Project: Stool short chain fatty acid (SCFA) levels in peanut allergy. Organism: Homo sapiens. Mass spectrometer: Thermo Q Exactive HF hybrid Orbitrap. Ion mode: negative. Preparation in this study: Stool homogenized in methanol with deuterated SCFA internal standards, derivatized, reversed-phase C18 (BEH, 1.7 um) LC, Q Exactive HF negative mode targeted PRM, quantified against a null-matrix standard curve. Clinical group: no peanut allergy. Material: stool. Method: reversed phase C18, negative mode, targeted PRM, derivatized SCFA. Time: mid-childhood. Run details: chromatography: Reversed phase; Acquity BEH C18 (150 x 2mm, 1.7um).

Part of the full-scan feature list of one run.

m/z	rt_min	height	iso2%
158.0145	5.47	7.0e3	-
360.9749	5.47	6.4e3	-
185.0427	5.47	5.3e3	-
154.8978	5.47	1.2e4	-
179.9982	5.47	1.1e4	-
240.9248	5.47	5.2e3	-
215.0097	5.47	2.3e4	-
287.0638	5.47	1.5e4	-
292.0557	5.48	1.2e4	-
336.8914	5.48	4.7e3	-
168.9233	5.48	1.8e4	-
260.0447	5.48	8.9e3	-
296.8907	5.48	7.0e3	-
279.1103	5.48	6.8e3	-
222.9062	5.48	6.5e3	-
193.9318	5.48	5.7e3	-
456.8796	5.48	4.9e3	-
235.9911	5.49	1.6e4	-
181.0162	5.49	1.2e4	-
180.8125	5.49	1.0e4	-
168.9054	5.49	8.7e3	-
363.8893	5.49	8.3e3	-
360.1056	5.49	7.9e3	-
207.9847	5.49	7.3e3	-
231.9556	5.49	6.5e3	-
174.9970	5.49	2.5e4	-
180.0839	5.49	1.8e4	-
423.8438	5.49	7.0e3	-
235.8595	5.49	5.1e3	-
323.9097	5.50	6.3e3	-
410.8132	5.50	6.3e3	-
242.8876	5.50	5.9e3	-
376.9044	5.50	5.1e3	-
366.9314	5.51	7.7e3	-
383.8520	5.51	6.5e3	-
228.9636	5.51	6.3e3	-
195.0635	5.51	2.1e4	-
263.0517	5.51	9.9e3	-
327.8975	5.51	9.5e3	-
457.1424	5.51	6.7e3	-
288.9014	5.51	5.2e3	-
168.9197	5.51	5.2e3	-
288.9150	5.51	5.1e3	-
181.9263	5.51	5.1e3	-
171.9405	5.51	4.9e3	-
174.9148	5.51	2.5e4	-
199.8991	5.51	1.5e4	-
316.9327	5.51	9.9e3	-
192.9707	5.51	7.7e3	-
250.8844	5.51	7.5e3	-
254.9418	5.51	7.1e3	-
305.8612	5.51	6.2e3	-
186.9335	5.51	5.7e3	-
316.8969	5.51	5.0e3	-
257.0346	5.51	4.9e3	-
182.0451	5.52	1.7e4	-
306.9039	5.52	1.3e4	-
249.0321	5.52	9.3e3	-
316.0169	5.52	8.2e3	-
156.9151	5.52	7.5e3	-
421.8430	5.52	7.4e3	-
303.9503	5.52	5.3e3	-
418.8467	5.52	5.2e3	-
166.0131	5.52	5.1e3	-
279.9382	5.52	2.1e4	-
178.0253	5.52	1.6e4	-
264.0742	5.52	1.1e4	-
276.9226	5.52	7.3e3	-
207.9759	5.52	7.0e3	-
401.8832	5.52	6.4e3	-
317.8926	5.52	6.0e3	-
155.0706	5.52	5.9e3	-
215.9264	5.52	5.6e3	-
464.8793	5.52	5.1e3	-
218.0151	5.53	2.7e4	-
280.9277	5.53	5.2e3	-
365.9027	5.53	5.0e3	-
250.9160	5.53	4.8e3	-
181.0380	5.53	2.9e4	-
304.9071	5.53	2.0e4	-
218.9633	5.53	8.9e3	-
290.9716	5.53	6.3e3	-
237.9562	5.53	5.1e3	-
300.9201	5.53	5.1e3	-
434.8738	5.53	5.0e3	-
278.9303	5.54	2.1e4	-
392.9523	5.54	1.5e4	-
217.0214	5.54	7.1e3	-
187.8732	5.54	7.4e3	-
314.9357	5.55	2.6e4	-
324.9644	5.55	1.7e4	-
294.0738	5.55	1.1e4	-
294.9153	5.55	5.9e3	-
162.9818	5.55	5.5e3	-
180.0840	5.55	2.3e4	-
235.9906	5.55	1.6e4	-
423.8436	5.55	6.2e3	-
272.9447	5.55	5.5e3	-
281.9357	5.55	5.4e3	-
177.9518	5.55	5.1e3	-
